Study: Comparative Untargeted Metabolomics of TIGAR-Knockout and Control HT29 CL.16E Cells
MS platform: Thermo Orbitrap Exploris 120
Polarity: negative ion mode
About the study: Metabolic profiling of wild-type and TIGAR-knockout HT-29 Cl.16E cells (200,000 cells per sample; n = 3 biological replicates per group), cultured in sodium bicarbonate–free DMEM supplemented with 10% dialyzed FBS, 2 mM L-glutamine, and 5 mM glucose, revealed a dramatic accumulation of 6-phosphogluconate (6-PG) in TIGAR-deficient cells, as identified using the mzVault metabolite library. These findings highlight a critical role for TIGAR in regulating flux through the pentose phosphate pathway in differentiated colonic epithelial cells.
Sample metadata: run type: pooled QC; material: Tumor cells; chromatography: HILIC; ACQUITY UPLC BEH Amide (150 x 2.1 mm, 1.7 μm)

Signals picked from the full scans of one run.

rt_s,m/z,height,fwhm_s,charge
329,644.160,2.9e5,2,-
329,467.141,2.6e5,2,-
329,577.184,2.5e5,2,1
329,797.190,2.3e5,2,-
329,688.125,2.1e5,2,-
329,582.137,1.9e5,2,-
329,903.179,1.8e5,1,-
329,692.258,1.7e5,2,1
329,648.221,1.7e5,2,-
329,518.102,1.7e5,3,-
329,1012.245,1.6e5,1,-
329,719.258,1.5e5,2,1
329,604.116,1.4e5,2,1
329,473.069,1.3e5,2,-
329,819.172,1.2e5,1,-
329,897.170,1.2e5,1,-
329,512.573,3.9e5,6,1
329,553.103,3.3e5,2,1
329,936.134,2.7e5,1,-
329,597.192,1.6e5,2,-
329,721.079,1.4e5,1,-
329,743.061,1.2e5,1,-
329,682.114,1.2e5,1,-
329,488.093,1.2e5,2,-
329,449.160,1.1e5,3,-
329,636.052,1.1e5,2,-
330,580.102,6.7e5,3,-
330,506.023,6.3e5,2,1
330,556.165,4.6e5,2,1
330,957.192,3.4e5,1,1
330,444.067,2.6e5,3,-
330,629.134,2.1e5,2,1
330,742.137,1.9e5,2,-
330,979.174,1.4e5,1,1
330,764.117,1.3e5,1,-
330,549.114,1.3e5,3,1
330,502.003,1.2e5,3,-
330,576.125,2.8e5,3,1
330,524.065,2.7e5,3,1
330,549.063,2.4e5,2,-
330,624.091,1.7e5,6,-
330,623.108,1.5e5,3,-
330,527.081,1.4e5,2,-
330,600.093,1.3e5,4,1
330,474.059,1.2e5,2,-
331,553.055,6.1e5,3,1
331,597.081,4.0e5,3,1
331,438.020,3.6e5,2,-
331,620.054,2.1e5,2,-
331,431.984,1.8e5,2,-
331,520.987,1.7e5,2,-
331,551.075,1.7e5,2,-
331,647.111,1.5e5,2,-
331,1026.154,1.4e5,8,-
331,503.057,1.3e5,2,-
331,460.965,1.2e5,2,-
331,410.002,1.2e5,3,-
331,439.085,6.8e5,3,1
331,432.984,6.2e5,2,1
331,562.091,3.9e5,7,-
331,563.075,3.7e5,2,1
331,454.981,2.3e5,2,-
331,625.076,2.0e5,3,1
331,625.034,1.7e5,2,-
331,710.039,1.6e5,2,1
331,489.041,1.5e5,2,-
331,944.178,1.5e5,2,-
331,513.074,1.3e5,7,-
332,453.018,5.5e5,2,-
332,852.107,3.6e5,3,1
332,524.112,3.2e5,4,1
332,580.058,2.4e5,6,-
332,403.555,2.2e5,3,2
332,563.032,2.0e5,3,-
332,507.978,1.8e5,4,-
332,730.071,3.8e5,3,1
332,552.958,3.3e5,2,-
332,550.995,2.6e5,2,-
332,431.037,2.3e5,3,-
332,828.047,1.4e5,3,-
332,708.034,1.3e5,2,-
332,708.089,5.3e5,3,1
332,806.066,2.2e5,3,1
332,648.971,1.2e5,2,-
332,686.051,1.1e5,2,-
333,426.022,5.7e5,4,-
333,632.782,1.7e5,3,-
333,904.043,1.4e5,3,-
333,436.827,4.0e5,4,1
333,576.074,1.8e5,3,-
333,605.097,1.7e5,6,1
333,532.841,1.7e5,7,-
333,630.818,1.1e5,7,-
334,534.804,3.0e5,4,-
334,434.864,1.7e5,5,-
334,679.111,1.5e5,3,1
334,428.857,1.5e5,6,-
334,732.722,1.2e5,3,-
334,592.102,3.4e5,5,1
334,446.949,3.4e5,3,-
334,398.052,3.1e5,3,2
334,486.131,1.7e5,8,-
334,514.824,1.6e5,3,-
334,819.288,2.1e5,5,-
334,436.043,1.8e5,3,-
334,608.836,1.6e5,6,-
334,534.020,1.4e5,2,-
334,631.997,1.3e5,2,-
334,917.264,1.1e5,5,1
335,586.854,3.1e5,5,-
335,818.083,4.8e5,2,1
335,1001.175,3.0e5,2,1
335,787.894,1.8e5,3,-
335,394.846,1.8e5,6,-
335,442.094,1.4e5,11,-
335,488.877,5.5e5,5,-
335,979.973,5.0e5,3,-
335,900.011,3.7e5,3,-
335,576.030,1.9e5,2,-
335,885.870,1.8e5,3,-
335,513.130,1.4e5,8,-
335,881.998,1.3e5,3,-
335,916.061,1.2e5,2,-
335,869.420,1.1e5,3,-
336,406.542,5.4e5,3,2
336,415.989,3.7e5,3,-
336,820.045,3.5e5,3,1
336,412.868,3.4e5,6,-
336,562.035,2.9e5,2,-
336,408.011,2.6e5,2,-
336,474.812,2.6e5,7,-
336,684.084,2.6e5,3,-
336,896.011,2.5e5,3,-
336,415.094,2.4e5,9,-
336,814.092,2.3e5,4,1
336,873.136,2.0e5,2,-
336,558.064,2.0e5,2,-
336,798.034,1.5e5,3,-
336,404.999,1.5e5,2,-
336,902.015,1.4e5,2,-
336,993.656,1.4e5,2,3
336,971.113,1.4e5,3,-
336,954.076,1.3e5,2,-
336,497.021,1.2e5,2,-
336,439.017,1.2e5,2,-
336,401.015,7.1e5,2,1
336,412.883,4.2e5,6,-
336,567.120,4.0e5,2,-
336,922.131,3.5e5,2,1
336,698.078,1.4e5,2,-
336,533.021,1.2e5,2,-
336,510.860,3.0e5,6,-
336,980.979,1.6e5,3,-
336,1020.108,1.5e5,2,-
336,578.137,1.2e5,4,-
337,684.830,1.2e5,4,-
337,610.799,7.3e5,6,1
337,603.086,2.7e5,2,-
337,541.115,1.6e5,4,-
337,495.956,1.3e5,3,-
337,626.108,3.0e5,6,1
337,554.779,1.8e5,7,-
338,652.756,2.4e5,3,-
338,752.935,3.5e5,2,1
338,631.013,3.2e5,2,-
338,421.055,2.6e5,3,-
338,728.990,1.9e5,2,-
338,1000.191,1.5e5,2,1
339,533.037,5.4e5,2,1
339,652.995,3.9e5,2,-
339,555.019,3.7e5,2,-
339,750.972,2.1e5,2,-
339,654.959,1.1e5,2,-
339,457.041,5.6e5,2,1
339,585.077,5.6e5,2,1
339,580.102,2.2e5,3,-
339,745.980,1.7e5,2,-
339,769.926,1.5e5,1,-
339,683.053,1.5e5,2,-
339,669.986,5.5e5,2,-
339,910.096,3.3e5,1,-
339,487.100,3.2e5,3,1
339,767.961,3.1e5,2,-
339,986.093,2.8e5,1,-
339,671.950,2.6e5,1,-
339,773.149,1.2e5,1,-
339,1003.082,7.5e5,4,1
339,474.031,6.1e5,4,-
339,829.109,4.3e5,3,-
339,812.119,2.6e5,2,-
339,591.983,2.5e5,5,-
339,1025.062,2.4e5,4,-
339,1030.248,2.0e5,2,-
339,477.015,1.8e5,3,-
339,744.203,1.7e5,1,-
339,410.027,1.4e5,3,-
340,1047.241,6.7e5,2,1
340,606.073,4.6e5,2,1
340,927.088,3.5e5,4,-
340,714.142,2.2e5,2,-
